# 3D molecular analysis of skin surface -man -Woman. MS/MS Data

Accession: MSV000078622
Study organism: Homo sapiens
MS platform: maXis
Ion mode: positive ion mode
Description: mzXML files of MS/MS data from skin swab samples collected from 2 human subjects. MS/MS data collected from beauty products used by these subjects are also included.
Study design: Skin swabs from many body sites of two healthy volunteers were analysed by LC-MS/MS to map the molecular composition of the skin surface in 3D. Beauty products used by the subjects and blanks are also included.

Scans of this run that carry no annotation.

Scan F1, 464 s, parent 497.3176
(495.3452,36) (494.3285,22) (455.2849,22) (439.3150,46)
(417.2565,22) (408.1804,30) (382.2841,33) (381.2808,100)
(355.2698,27) (319.2636,26) (316.2165,27) (195.0335,23)
(191.1802,29) (89.0040,21)

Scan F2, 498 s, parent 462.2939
(460.3463,17) (443.2948,14) (398.3822,14) (389.2115,21)
(334.1911,16) (333.1847,21) (308.2292,22) (289.1599,17)
(280.7142,14) (279.7097,16) (279.2063,100) (268.2202,13)
(250.1800,29) (117.0901,17)

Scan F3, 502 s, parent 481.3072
(459.7983,79) (451.3287,84) (435.9420,100) (435.3730,76)
(398.3309,70) (387.2757,78) (374.9605,70) (319.2289,94)
(308.2177,70) (299.9380,75) (296.9049,70) (296.1930,71)
(287.0482,94) (228.1451,84)

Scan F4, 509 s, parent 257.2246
(255.1890,12) (255.1508,14) (247.2319,19) (241.0346,12)
(230.2134,23) (229.2162,100) (209.2008,14) (171.1457,11)
(149.0018,11) (145.1140,13) (135.1181,12) (118.0938,12)
(111.1189,11) (82.9996,13)

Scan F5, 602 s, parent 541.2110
(539.6156,80) (539.2813,100) (538.2881,76) (489.4693,83)
(475.0002,79) (444.1554,77) (333.9931,100) (329.1266,80)
(318.1255,76) (253.1309,79) (247.0601,74) (242.1240,74)
(237.0415,76) (149.0291,82)
